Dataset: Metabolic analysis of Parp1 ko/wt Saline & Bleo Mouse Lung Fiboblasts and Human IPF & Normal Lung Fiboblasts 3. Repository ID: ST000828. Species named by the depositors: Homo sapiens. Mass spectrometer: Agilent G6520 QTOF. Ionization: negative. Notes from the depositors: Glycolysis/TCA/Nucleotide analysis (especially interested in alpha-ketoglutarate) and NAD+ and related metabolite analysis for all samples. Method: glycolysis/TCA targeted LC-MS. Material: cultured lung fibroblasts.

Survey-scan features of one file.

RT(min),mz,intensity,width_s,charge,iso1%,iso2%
15.19,310.902,7.8e2,24,-,-,-
15.19,212.926,5.4e2,9,-,-,-
15.20,287.909,7.0e2,25,-,-,-
15.20,253.216,6.5e2,19,-,-,-
15.20,982.414,5.1e2,11,-,-,-
15.22,274.051,8.2e2,45,-,-,-
15.22,152.933,5.2e2,25,-,-,-
15.25,258.918,1.2e3,7,-,-,-
15.25,212.930,5.1e2,18,-,-,-
15.27,261.057,1.1e3,14,-,-,-
15.27,162.837,6.5e2,21,-,-,-
15.27,336.900,6.3e2,8,-,-,-
15.27,192.957,5.2e2,12,-,-,-
15.30,269.243,5.1e2,20,-,-,-
15.30,187.095,5.0e2,8,-,-,-
15.32,130.088,5.1e2,8,-,-,-
15.33,882.021,5.4e2,64,-,-,-
15.35,209.933,8.2e2,25,-,-,-
15.35,982.618,7.3e2,8,-,-,-
15.35,161.841,4.8e2,26,-,-,-
15.35,981.694,4.5e2,7,-,-,-
15.37,193.052,7.4e2,36,-,-,-
15.37,299.000,5.4e2,13,-,-,-
15.37,489.277,5.2e2,40,-,-,-
15.38,195.808,7.4e2,73,-,-,-
15.38,174.987,6.3e2,16,-,-,-
15.38,290.901,6.0e2,10,-,-,-
15.38,248.045,5.4e2,32,-,-,-
15.38,989.013,4.9e2,8,-,-,-
15.42,136.935,6.5e2,34,-,-,-
15.43,129.090,5.2e2,24,-,-,-
15.45,336.899,9.5e2,9,-,-,-
15.45,339.032,6.6e2,64,-,-,-
15.47,314.904,5.2e2,16,-,-,-
15.48,241.214,7.1e2,12,-,-,-
15.48,541.049,5.3e2,7,-,-,-
15.48,187.095,4.6e2,5,-,-,-
15.50,235.178,5.7e2,21,-,-,-
15.52,250.977,5.7e2,31,-,-,-
15.52,290.906,5.2e2,10,-,-,-
15.53,284.266,1.0e3,25,-,-,-
15.53,130.084,5.4e2,15,-,-,-
15.55,330.915,8.4e2,9,-,-,-
15.57,487.290,8.3e2,8,-,-,-
15.57,116.965,5.6e2,9,-,-,-
15.57,313.905,5.0e2,7,-,-,-
15.58,693.970,4.7e2,24,-,-,-
15.58,268.899,4.7e2,35,-,-,-
15.60,130.086,6.6e2,18,-,-,-
15.60,279.231,4.6e2,24,-,-,-
15.62,211.931,7.4e2,20,-,-,-
15.63,287.913,8.3e2,7,-,-,-
15.63,214.912,7.1e2,29,-,-,-
15.63,1080.008,6.3e2,69,-,-,-
15.65,289.904,6.7e2,4,-,-,-
15.68,635.356,4.6e2,66,-,-,-
15.70,116.969,8.0e2,28,-,-,-
15.70,235.181,5.4e2,5,-,-,-
15.70,488.289,4.6e2,11,-,-,-
15.73,287.910,1.1e3,62,-,-,-
15.73,978.975,6.9e2,74,-,-,-
15.73,195.032,5.8e2,5,-,-,-
15.75,261.057,1.1e3,53,-,-,-
15.75,470.253,5.3e2,34,-,-,-
15.75,270.934,4.8e2,10,-,-,-
15.75,142.021,4.6e2,4,-,-,-
15.77,173.957,7.9e2,67,-,-,-
15.77,882.025,5.9e2,22,-,-,-
15.78,292.888,1.1e3,22,-,-,-
15.78,159.843,7.2e2,58,-,-,-
15.78,693.971,5.9e2,32,-,-,-
15.80,143.107,1.0e3,44,-,-,-
15.80,171.137,9.1e2,11,-,-,-
15.83,223.020,5.7e2,10,-,-,-
15.83,489.282,5.0e2,11,-,-,-
15.83,272.881,4.9e2,7,-,-,-
15.85,489.275,6.0e2,22,-,-,-
15.85,171.101,5.9e2,46,-,-,-
15.87,201.029,5.3e2,9,-,-,-
15.87,289.905,4.7e2,8,-,-,-
15.88,487.286,1.1e3,23,-,-,-
15.88,211.933,6.0e2,4,-,-,-
15.88,269.245,5.8e2,15,-,-,-
15.90,635.350,5.1e2,7,-,-,-
15.90,249.971,4.6e2,7,-,-,-
15.91,199.163,5.1e2,8,-,-,-
15.91,299.010,4.7e2,6,-,-,-
15.95,314.905,6.9e2,39,-,-,-
15.95,909.055,5.2e2,42,-,-,-
15.95,235.177,4.8e2,6,-,-,-
15.96,827.985,1.1e3,144,-,-,-
15.96,305.022,6.1e2,33,-,-,-
15.96,433.293,4.7e2,26,-,-,-
15.98,292.892,1.0e3,14,-,-,-
16.00,129.090,5.8e2,15,-,-,-
16.00,160.840,5.7e2,48,-,-,-
16.00,211.927,5.0e2,14,-,-,-
16.01,366.885,7.3e2,35,-,-,-
16.01,208.065,4.7e2,6,-,-,-
16.01,162.839,4.7e2,10,-,-,-
